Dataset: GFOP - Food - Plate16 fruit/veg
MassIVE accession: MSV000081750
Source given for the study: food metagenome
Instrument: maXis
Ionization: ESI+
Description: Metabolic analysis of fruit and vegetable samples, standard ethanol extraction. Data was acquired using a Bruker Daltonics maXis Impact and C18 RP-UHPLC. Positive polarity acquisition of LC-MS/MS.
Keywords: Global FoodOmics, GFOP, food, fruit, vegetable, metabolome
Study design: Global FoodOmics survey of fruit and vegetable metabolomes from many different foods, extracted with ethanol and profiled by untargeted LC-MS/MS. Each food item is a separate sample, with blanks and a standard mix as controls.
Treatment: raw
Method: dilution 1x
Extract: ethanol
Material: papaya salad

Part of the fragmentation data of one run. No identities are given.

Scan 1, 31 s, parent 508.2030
240.059(11)
167.090(128)
166.086(999)
149.060(68)
131.049(28)
127.039(18)
121.084(77)
120.081(802)
103.053(21)

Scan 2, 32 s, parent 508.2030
328.139(13)
167.089(111)
166.086(999)
150.061(21)
149.057(55)
131.049(47)
121.084(66)
120.081(870)
107.050(14)
103.052(13)

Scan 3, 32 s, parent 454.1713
288.163(24)
253.075(18)
167.088(122)
166.087(795)
149.063(81)
131.048(26)
127.037(21)
121.088(61)
120.080(999)
109.030(21)

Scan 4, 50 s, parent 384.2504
384.249(999)
367.226(121)
366.241(79)
339.230(42)
257.194(49)
256.192(303)
255.207(46)
239.182(100)
238.179(512)
237.199(82)
220.171(251)
220.127(39)
203.052(194)
130.048(102)

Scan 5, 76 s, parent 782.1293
623.036(31)
622.031(224)
621.954(15)
162.109(28)
161.108(313)
161.081(14)
145.084(145)
144.081(999)

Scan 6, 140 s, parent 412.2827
412.281(999)
394.278(88)
256.192(326)
239.181(56)
238.181(467)
221.172(64)
220.173(180)
175.106(103)
162.040(49)
136.061(73)
112.075(114)

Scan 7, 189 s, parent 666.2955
666.296(653)
623.034(85)
622.311(46)
622.028(728)
540.003(31)
504.242(23)
257.194(154)
256.191(999)
238.179(36)
238.143(20)
231.053(44)
187.062(48)
145.052(40)
127.038(91)

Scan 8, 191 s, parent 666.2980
666.297(561)
623.308(17)
623.031(25)
622.309(27)
622.029(237)
257.195(169)
256.191(999)
238.182(38)
231.048(34)
205.069(17)
187.061(43)
145.050(44)
127.039(62)
109.029(22)

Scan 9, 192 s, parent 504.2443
504.244(374)
461.258(119)
460.258(394)
442.243(140)
400.233(55)
257.195(162)
256.191(999)
256.139(33)
239.184(29)
238.180(145)
145.049(34)

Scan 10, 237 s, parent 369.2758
369.277(999)
351.266(136)
257.190(134)
256.188(567)
239.186(98)
238.181(458)
237.198(76)
220.170(262)
219.186(57)
219.019(55)

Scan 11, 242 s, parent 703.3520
528.268(166)
430.201(142)
429.200(723)
316.150(246)
301.160(199)
300.156(999)
282.145(519)
275.161(161)
272.163(232)
254.150(225)
229.118(129)
201.089(193)
176.092(270)
159.116(157)

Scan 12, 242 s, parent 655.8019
653.407(535)
652.406(999)
627.779(163)
594.394(123)
593.385(679)
592.383(999)
535.756(150)
431.339(130)
430.335(488)
413.329(204)
412.324(199)
383.299(184)
349.073(126)
273.223(271)

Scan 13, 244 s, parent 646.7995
646.794(484)
617.292(272)
616.788(386)
592.387(281)
566.272(183)
565.772(349)
536.769(191)
536.265(551)
535.763(999)
527.258(274)
526.755(447)
457.707(178)
457.207(419)
145.048(195)

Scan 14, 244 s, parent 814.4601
814.460(999)
756.440(91)
755.441(355)
754.438(738)
652.412(54)
635.401(58)
634.400(122)
593.392(57)
592.387(221)
575.379(79)
574.373(243)
545.350(88)
435.273(72)
255.210(58)

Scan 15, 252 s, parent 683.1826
622.030(140)
379.093(51)
378.090(236)
377.086(999)
347.043(47)
187.062(53)
127.039(79)

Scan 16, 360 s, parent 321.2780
321.280(162)
210.153(129)
209.151(999)
139.072(67)
127.073(47)

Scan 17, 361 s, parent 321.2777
321.277(110)
210.154(106)
209.152(999)
139.073(85)
127.072(61)

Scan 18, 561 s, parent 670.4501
670.456(999)
575.503(108)

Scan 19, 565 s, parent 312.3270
312.327(999)
88.076(114)

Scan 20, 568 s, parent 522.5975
522.597(999)
381.329(27)
184.073(22)

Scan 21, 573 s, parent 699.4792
699.475(999)
601.520(103)
599.496(54)
598.490(44)
577.519(96)
576.501(72)
575.514(52)
447.291(44)
365.106(54)
117.091(46)

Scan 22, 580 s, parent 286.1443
286.145(235)
284.300(74)
233.900(58)
228.896(75)
202.059(98)
201.055(999)
173.059(95)
171.046(201)
159.043(58)
143.048(333)
138.093(85)
135.044(645)
116.971(48)
115.054(171)

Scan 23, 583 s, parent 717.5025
601.528(66)
578.523(230)
577.515(401)
576.507(403)
575.502(999)
505.332(123)
447.294(88)
389.255(63)
313.270(79)
306.279(129)
263.237(57)
239.238(115)
117.089(108)
99.081(78)

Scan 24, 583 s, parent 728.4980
728.499(999)
725.509(55)
604.537(115)
603.535(225)
601.497(70)
600.505(120)
599.502(207)
339.290(38)
337.275(41)
263.235(50)
183.041(63)
175.137(38)
157.120(42)
148.996(107)

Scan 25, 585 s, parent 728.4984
728.493(999)
725.511(68)
679.457(56)
604.543(86)
603.535(278)
602.521(54)
601.513(82)
600.509(95)
599.505(186)
447.296(45)
339.292(61)
337.105(78)
184.073(50)
117.091(47)

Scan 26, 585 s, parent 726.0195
603.536(617)
601.519(471)
600.509(563)
599.499(999)
596.467(163)
505.338(154)
365.111(217)
339.293(158)
337.102(252)
265.258(169)
263.240(180)
233.175(178)
183.043(195)
148.998(341)

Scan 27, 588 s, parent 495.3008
495.569(219)
495.300(999)
495.230(31)
494.567(480)

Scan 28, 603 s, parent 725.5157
725.508(135)
723.489(56)
603.530(174)
601.512(136)
600.509(419)
599.504(999)
577.528(52)
339.293(53)
338.277(50)
337.276(167)
263.235(149)
148.997(178)
137.132(72)
95.086(60)

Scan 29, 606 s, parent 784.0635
679.456(18)
659.603(22)
621.421(24)
599.499(18)
505.335(23)
447.299(19)
365.113(24)
284.813(16)
273.200(15)
185.078(60)
184.074(999)
125.003(16)

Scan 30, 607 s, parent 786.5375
786.538(999)
784.579(98)
737.495(26)
679.460(24)
659.595(23)
603.523(24)
599.506(43)
563.380(29)
505.340(36)
447.298(40)
203.056(24)
186.122(25)
185.076(70)
184.074(978)
